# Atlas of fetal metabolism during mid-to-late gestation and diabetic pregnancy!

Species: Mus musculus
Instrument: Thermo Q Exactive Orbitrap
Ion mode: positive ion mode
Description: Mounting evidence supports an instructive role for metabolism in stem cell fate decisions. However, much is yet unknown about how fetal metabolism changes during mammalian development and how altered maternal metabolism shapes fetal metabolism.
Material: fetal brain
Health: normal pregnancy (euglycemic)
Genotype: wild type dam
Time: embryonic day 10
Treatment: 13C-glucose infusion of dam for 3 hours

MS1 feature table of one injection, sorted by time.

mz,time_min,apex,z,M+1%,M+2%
574.8040,17.00,1.3e5,-,-,-
490.8217,17.00,6.9e4,-,-,-
160.8470,17.00,6.7e4,-,-,-
388.8028,17.00,6.1e4,-,-,-
160.8938,17.00,4.9e4,-,-,-
512.8037,17.00,4.4e4,-,-,-
308.8812,17.00,4.4e4,-,-,-
450.8035,17.00,4.2e4,-,-,-
246.8814,17.00,4.0e4,-,-,-
124.9437,17.00,3.8e4,-,-,-
272.0323,17.00,3.3e4,-,-,-
534.7855,17.00,3.2e4,-,-,-
324.8293,17.00,3.2e4,-,-,-
368.8189,17.00,3.0e4,-,-,-
430.8193,17.00,2.9e4,-,-,-
780.7239,17.00,2.8e4,-,-,-
576.8019,17.00,2.7e4,-,-,-
428.7964,17.00,2.5e4,-,-,-
472.7856,17.00,2.3e4,-,-,-
864.7065,17.00,2.3e4,-,-,-
160.9069,17.00,2.2e4,-,-,-
618.7674,17.00,2.2e4,-,-,-
160.8917,17.00,2.1e4,-,-,-
444.7698,17.00,1.9e4,-,-,-
240.8858,17.00,1.8e4,-,-,-
160.8731,17.00,1.8e4,-,-,-
634.7410,17.00,1.6e4,-,-,-
510.7416,17.00,1.4e4,-,-,-
492.8198,17.00,1.4e4,-,-,-
184.0730,17.00,1.3e4,-,-,-
204.8898,17.00,1.3e4,-,-,-
390.8007,17.00,1.2e4,-,-,-
514.8018,17.00,1.0e4,-,-,-
182.9487,17.00,9.9e3,-,-,-
662.7338,17.00,8.9e3,-,-,-
96.9281,17.05,2.2e5,-,-,-
322.8573,17.05,1.8e5,-,-,-
298.8128,17.05,1.7e5,-,-,-
218.8656,17.05,1.2e5,-,-,-
284.8371,17.05,1.1e5,-,-,-
360.8130,17.05,9.3e4,-,-,-
276.8310,17.05,9.0e4,-,-,-
590.7778,17.05,8.8e4,-,-,-
406.8395,17.05,8.2e4,-,-,-
444.7952,17.05,7.7e4,-,-,-
262.8552,17.05,6.7e4,-,-,-
382.7951,17.05,6.7e4,-,-,-
79.9902,17.05,6.6e4,-,-,-
140.9174,17.05,5.5e4,-,-,-
612.7597,17.05,5.4e4,-,-,-
346.8369,17.05,5.2e4,-,-,-
243.9801,17.05,5.1e4,-,-,-
338.8312,17.05,4.9e4,-,-,-
338.8052,17.05,4.9e4,-,-,-
238.8752,17.05,4.5e4,-,-,-
422.8133,17.05,4.5e4,-,-,-
324.8549,17.05,4.5e4,-,-,-
300.8109,17.05,4.5e4,-,-,-
506.7957,17.05,4.4e4,-,-,-
696.7417,17.05,4.0e4,1,24,33
528.7775,17.05,3.8e4,-,-,-
222.9014,17.05,3.8e4,-,-,-
606.7515,17.05,3.8e4,-,-,-
628.7338,17.05,3.5e4,-,-,-
164.8974,17.05,3.2e4,-,-,-
674.7593,17.05,3.2e4,-,-,-
180.8712,17.05,3.0e4,-,-,-
278.8292,17.05,2.9e4,-,-,-
362.8109,17.05,2.9e4,-,-,-
460.7691,17.05,2.7e4,-,-,-
404.7769,17.05,2.7e4,-,-,-
592.7755,17.05,2.5e4,-,-,-
466.7773,17.05,2.4e4,-,-,-
446.7930,17.05,2.2e4,-,-,-
544.7518,17.05,2.2e4,-,-,-
550.7592,17.05,2.1e4,-,-,-
880.6800,17.05,2.1e4,-,-,-
376.7868,17.05,2.0e4,-,-,-
421.1723,17.05,1.8e4,-,-,-
690.7326,17.05,1.7e4,-,-,-
384.7928,17.05,1.6e4,-,-,-
608.7499,17.05,1.6e4,-,-,-
812.6715,17.05,1.6e4,-,-,-
78.9637,17.05,1.6e4,-,-,-
508.7934,17.05,1.5e4,-,-,-
614.7580,17.05,1.5e4,-,-,-
774.7158,17.05,1.5e4,-,-,-
654.7502,17.05,1.4e4,-,-,-
194.8767,17.05,1.3e4,-,-,-
980.6347,17.05,1.2e4,-,-,-
714.7143,17.05,1.2e4,-,-,-
643.7590,17.05,1.0e4,-,-,-
144.9747,17.11,6.2e4,-,-,-
160.9565,17.11,5.4e4,-,-,-
288.0061,17.11,5.1e4,-,-,-
160.8948,17.11,4.3e4,-,-,-
232.8413,17.11,4.2e4,-,-,-
277.0943,17.11,3.7e4,-,-,-
712.7156,17.11,3.2e4,-,-,-
198.9226,17.11,3.1e4,-,-,-
232.0399,17.11,2.8e4,-,-,-
796.6977,17.11,2.6e4,-,-,-
78.9753,17.11,1.9e4,-,-,-
340.8291,17.11,1.8e4,-,-,-
94.9551,17.11,1.7e4,-,-,-
728.6887,17.11,1.6e4,-,-,-
408.8373,17.11,1.6e4,-,-,-
630.7316,17.11,1.3e4,-,-,-
176.9007,17.11,1.3e4,-,-,-
896.6535,17.11,1.3e4,-,-,-
818.6791,17.11,1.2e4,-,-,-
650.7146,17.11,1.1e4,-,-,-
200.8621,17.11,8.9e3,-,-,-
656.7222,17.11,8.2e3,-,-,-
112.9799,17.16,6.2e4,-,-,-
160.8778,17.16,4.1e4,-,-,-
156.9453,17.16,2.6e4,-,-,-
160.9274,17.16,1.7e4,-,-,-
746.7188,17.16,1.2e4,-,-,-
94.9198,17.16,1.2e4,-,-,-
685.7494,17.16,1.1e4,-,-,-
89.0690,17.22,1.8e4,-,-,-
142.9480,17.22,6.3e3,-,-,-
167.1469,17.22,6.1e3,-,-,-
117.0660,17.40,5.7e3,-,-,-
250.1548,17.52,5.5e3,-,-,-
212.0154,17.58,2.4e4,-,-,-
118.1202,17.58,7.9e3,-,-,-
812.6713,17.58,7.7e3,-,-,-
212.1148,17.58,7.7e3,-,-,-
200.2010,17.58,4.3e3,-,-,-
606.7514,17.64,2.8e4,-,-,-
728.6894,17.64,1.3e4,-,-,-
544.7513,17.64,1.2e4,-,-,-
566.7332,17.64,6.8e3,-,-,-
666.6882,17.64,5.3e3,-,-,-
546.7493,17.64,5.0e3,-,-,-
200.1642,17.64,4.5e3,-,-,-
298.8128,17.70,7.5e4,-,-,-
360.8130,17.70,5.1e4,-,-,-
338.8311,17.70,2.5e4,-,-,-
460.7691,17.70,2.4e4,-,-,-
376.7869,17.70,2.4e4,-,-,-
300.8109,17.70,2.4e4,-,-,-
622.7255,17.70,2.2e4,-,-,-
314.7867,17.70,1.9e4,-,-,-
422.8133,17.70,1.9e4,-,-,-
644.7072,17.70,1.6e4,-,-,-
278.8292,17.70,1.4e4,-,-,-
398.7701,17.70,1.4e4,-,-,-
522.7695,17.70,1.4e4,-,-,-
462.7674,17.70,9.9e3,-,-,-
354.7790,17.70,9.7e3,-,-,-
660.6811,17.70,9.2e3,-,-,-
706.7066,17.70,8.9e3,-,-,-
744.6626,17.70,8.0e3,-,-,-
624.7234,17.70,7.9e3,-,-,-
157.9794,17.70,7.7e3,-,-,-
384.7931,17.70,7.6e3,-,-,-
180.8713,17.70,7.3e3,-,-,-
420.7507,17.70,6.7e3,-,-,-
482.7510,17.70,6.7e3,-,-,-
117.0912,17.70,5.7e3,-,-,-
402.7815,17.70,5.3e3,-,-,-
101.0600,17.70,4.9e3,-,-,-
278.0979,17.70,4.5e3,-,-,-
87.0446,17.70,4.4e3,-,-,-
276.8310,17.76,5.1e4,-,-,-
232.8414,17.76,2.8e4,-,-,-
340.8292,17.76,2.0e4,-,-,-
212.0585,17.76,2.0e4,-,-,-
320.8361,17.76,1.3e4,-,-,-
254.8645,17.76,1.3e4,-,-,-
438.7872,17.76,1.2e4,-,-,-
438.7507,17.76,9.3e3,-,-,-
234.8396,17.76,8.5e3,-,-,-
378.7848,17.76,8.0e3,-,-,-
336.8096,17.76,7.8e3,-,-,-
360.8282,17.76,6.3e3,-,-,-
101.0713,17.76,5.2e3,-,-,-
100.0397,17.76,3.8e3,-,-,-
194.8768,17.82,2.4e4,-,-,-
172.9192,17.82,2.1e4,-,-,-
238.8907,17.82,2.0e4,-,-,-
250.8430,17.82,1.9e4,-,-,-
274.8578,17.82,1.5e4,-,-,-
316.8146,17.82,1.4e4,-,-,-
356.8036,17.82,1.2e4,-,-,-
212.0530,17.82,1.0e4,-,-,-
422.7754,17.82,9.3e3,-,-,-
212.8517,17.82,8.0e3,-,-,-
216.9089,17.82,7.4e3,-,-,-
332.7880,17.82,6.8e3,-,-,-
332.8412,17.82,6.5e3,-,-,-
488.7458,17.82,6.0e3,-,-,-
282.8803,17.82,5.9e3,-,-,-
304.8620,17.82,5.9e3,-,-,-
117.1024,17.82,5.4e3,-,-,-
113.0963,17.82,5.2e3,-,-,-
212.9115,17.82,5.2e3,-,-,-
398.8137,17.82,4.3e3,-,-,-
218.8911,17.88,2.6e4,-,-,-
152.9200,17.88,1.9e4,-,-,-
258.8839,17.88,1.6e4,-,-,-
196.8780,17.88,1.4e4,-,-,-
174.8958,17.88,9.4e3,-,-,-
316.8676,17.88,8.4e3,-,-,-
220.8893,17.88,8.0e3,-,-,-
406.8014,17.88,8.0e3,-,-,-
212.9406,17.88,6.9e3,-,-,-
516.8424,17.88,6.7e3,-,-,-
371.9888,17.88,5.1e3,-,-,-
196.9378,17.88,4.6e3,-,-,-
234.8695,17.94,2.5e4,-,-,-
137.9802,17.94,2.2e4,-,-,-
212.0646,17.94,1.5e4,-,-,-
300.8406,17.94,1.5e4,-,-,-
211.9569,17.94,1.1e4,-,-,-
154.9177,17.94,5.2e3,-,-,-
142.0264,18.00,2.8e4,-,-,-
153.9576,18.00,1.6e4,-,-,-
394.8450,18.00,1.1e4,-,-,-
234.9224,18.00,1.1e4,-,-,-
112.9314,18.00,7.6e3,-,-,-
454.8119,18.00,6.9e3,-,-,-
278.9116,18.00,6.3e3,-,-,-
390.8269,18.00,5.5e3,-,-,-
112.9800,18.00,5.1e3,-,-,-
152.9236,18.00,4.9e3,-,-,-
209.0686,18.06,6.8e4,1,8,7
212.0123,18.06,3.6e4,-,-,-
218.8953,18.06,3.5e4,-,-,-
202.9177,18.06,3.4e4,1,14,22
178.9028,18.06,2.7e4,-,-,-
136.9461,18.06,2.1e4,-,-,-
158.9219,18.06,1.7e4,-,-,-
180.9038,18.06,1.6e4,-,-,-
284.8667,18.06,1.5e4,-,-,-
289.9334,18.06,1.5e4,-,-,-
219.9291,18.06,1.3e4,-,-,-
356.8889,18.06,1.1e4,-,-,-
312.8992,18.06,1.0e4,-,-,-
438.8384,18.06,9.7e3,-,-,-
235.9565,18.06,8.8e3,-,-,-
218.0420,18.06,7.5e3,-,-,-
290.9171,18.06,7.3e3,-,-,-
212.1180,18.06,6.3e3,-,-,-
300.8934,18.06,4.7e3,-,-,-
322.9015,18.06,4.3e3,-,-,-
396.8733,18.06,4.0e3,-,-,-
149.0596,18.06,3.5e3,-,-,-
242.9100,18.12,1.5e4,-,-,-
378.8727,18.12,9.7e3,-,-,-
390.8764,18.18,8.0e3,-,-,-
434.8671,18.18,7.5e3,-,-,-
367.9105,18.18,6.1e3,-,-,-
216.1231,18.18,4.0e3,-,-,-
212.1757,18.24,4.7e4,-,-,-
212.0606,18.24,3.8e4,-,-,-
228.9505,18.24,1.0e4,-,-,-
296.9172,18.24,7.0e3,-,-,-
175.1188,18.24,6.9e3,-,-,-
274.9356,18.24,5.6e3,-,-,-
134.0809,18.24,4.7e3,-,-,-
188.0917,18.24,3.4e3,-,-,-
140.9713,18.30,2.8e4,-,-,-
180.9638,18.30,6.1e3,-,-,-
340.0406,18.30,4.5e3,-,-,-
139.0752,18.30,3.9e3,-,-,-
198.0072,18.30,3.7e3,-,-,-
128.9535,18.36,1.0e5,-,-,-
212.0739,18.36,9.1e3,-,-,-
188.9413,18.36,5.7e3,-,-,-
99.0557,18.36,4.6e3,-,-,-
168.9459,18.42,5.3e4,-,-,-
212.1784,18.42,4.0e4,-,-,-
226.9360,18.42,1.6e4,-,-,-
292.9075,18.42,6.5e3,-,-,-
250.9329,18.42,6.1e3,-,-,-
118.1004,18.42,6.0e3,-,-,-
117.1388,18.42,4.7e3,-,-,-
202.9215,18.48,4.4e4,-,-,-
212.0146,18.48,4.1e4,-,-,-
120.9724,18.48,3.8e4,-,-,-
212.0634,18.48,3.5e4,-,-,-
142.9480,18.48,3.2e4,-,-,-
164.9299,18.48,2.0e4,-,-,-
268.8928,18.48,1.4e4,-,-,-
234.9174,18.48,1.4e4,-,-,-
206.9434,18.48,8.9e3,-,-,-
184.9611,18.48,8.3e3,-,-,-
296.0507,18.48,6.6e3,-,-,-
118.0726,18.48,5.7e3,-,-,-
171.0885,18.48,5.1e3,-,-,-
186.9116,18.48,4.7e3,-,-,-
179.0102,18.48,4.0e3,-,-,-
137.0248,18.48,3.4e3,-,-,-
212.1307,18.54,3.9e4,-,-,-
212.0578,18.60,2.7e4,-,-,-
362.8969,18.60,9.7e3,-,-,-
159.9955,18.60,4.2e3,-,-,-
284.2941,18.60,4.2e3,-,-,-
298.9212,18.60,4.2e3,-,-,-
328.9095,18.60,3.6e3,-,-,-
484.8937,18.60,3.5e3,-,-,-
186.9438,18.66,4.3e4,1,13,-
218.9483,18.66,2.0e4,-,-,-
223.9539,18.66,7.2e3,-,-,-
144.0428,18.66,6.4e3,-,-,-
235.1170,18.66,5.5e3,-,-,-
308.0904,18.66,5.4e3,-,-,-
122.9699,18.66,5.3e3,-,-,-
240.1704,18.66,4.2e3,-,-,-
297.9594,18.72,3.0e4,-,-,-
296.9254,18.72,2.3e4,-,-,-
340.9150,18.72,2.0e4,-,-,-
406.8866,18.72,8.3e3,-,-,-
384.9045,18.72,8.2e3,-,-,-
220.9249,18.72,7.0e3,-,-,-
458.8850,18.72,5.5e3,-,-,-
113.0712,18.72,4.1e3,-,-,-
172.1694,18.72,3.9e3,-,-,-
263.9600,18.72,3.6e3,-,-,-
140.9589,18.72,3.5e3,-,-,-
212.0780,18.78,8.0e3,-,-,-
405.1987,18.78,5.1e3,-,-,-
118.0908,18.84,4.0e3,-,-,-
137.0808,18.84,3.8e3,-,-,-
316.9904,18.84,3.8e3,-,-,-
76.0399,18.90,2.3e4,-,-,-
106.9718,18.90,7.1e3,-,-,-
240.0476,18.90,6.9e3,-,-,-
223.9798,18.90,6.1e3,-,-,-
432.2369,18.90,4.9e3,-,-,-
454.8686,18.90,4.0e3,-,-,-
536.8619,18.90,3.9e3,-,-,-
286.2007,18.90,3.6e3,-,-,-
143.0395,18.96,1.4e5,-,-,-
148.0966,18.96,6.3e3,-,-,-
321.9119,18.96,5.8e3,-,-,-
118.0525,18.96,5.6e3,-,-,-
260.9117,18.96,5.6e3,-,-,-
215.0761,18.96,4.9e3,-,-,-
225.1225,18.96,4.3e3,-,-,-
112.0759,18.96,4.1e3,-,-,-
150.0265,18.96,3.7e3,-,-,-
212.0115,19.01,4.4e4,-,-,-
203.9555,19.01,2.9e4,-,-,-
162.0704,19.01,1.1e4,-,-,-
422.8631,19.01,9.4e3,-,-,-
212.1219,19.01,7.3e3,-,-,-
262.9376,19.01,7.3e3,-,-,-
239.9319,19.01,6.2e3,-,-,-
89.0714,19.01,6.1e3,-,-,-
278.9274,19.01,5.5e3,-,-,-
183.0979,19.01,3.8e3,-,-,-
217.9496,19.08,9.3e3,-,-,-
330.2013,19.08,4.3e3,-,-,-
226.0975,19.08,4.0e3,-,-,-
232.1177,19.08,3.9e3,-,-,-
306.9277,19.13,6.2e3,-,-,-
212.1278,19.19,3.9e4,-,-,-
219.9825,19.19,3.7e4,-,-,-
202.0683,19.19,1.1e4,-,-,-
538.8386,19.19,7.0e3,-,-,-
163.0752,19.19,4.4e3,-,-,-
161.0499,19.19,3.9e3,-,-,-
198.1122,19.19,3.8e3,-,-,-
437.8975,19.26,6.2e3,-,-,-
151.0864,19.26,4.4e3,-,-,-
104.0989,19.26,3.8e3,-,-,-
129.0659,19.26,3.5e3,-,-,-
198.9615,19.31,6.8e3,-,-,-
99.0557,19.31,3.9e3,-,-,-
198.0164,19.38,4.9e3,-,-,-
159.9955,19.38,3.9e3,-,-,-
177.9934,19.43,6.0e3,-,-,-
180.1016,19.43,4.3e3,-,-,-
316.9905,19.43,4.0e3,-,-,-
240.9184,19.50,4.0e3,-,-,-
212.0142,19.56,4.1e4,-,-,-
178.9685,19.56,1.5e4,-,-,-
359.9211,19.56,8.1e3,-,-,-
195.9739,19.56,6.0e3,-,-,-
288.1951,19.56,4.6e3,-,-,-
379.8985,19.61,3.8e3,-,-,-
127.1118,19.61,3.6e3,-,-,-
198.0007,19.68,3.7e4,-,-,-
180.0026,19.68,9.3e3,-,-,-
212.0504,19.68,9.0e3,-,-,-
319.9290,19.68,4.7e3,-,-,-
143.0701,19.68,4.7e3,-,-,-
113.0712,19.68,3.8e3,-,-,-
308.9990,19.68,3.8e3,-,-,-
300.9225,19.73,1.3e4,-,-,-
179.0275,19.73,6.6e3,-,-,-
312.9994,19.73,4.8e3,-,-,-
235.9773,19.73,4.7e3,-,-,-
141.1273,19.73,4.0e3,-,-,-
205.1181,19.73,3.2e3,-,-,-
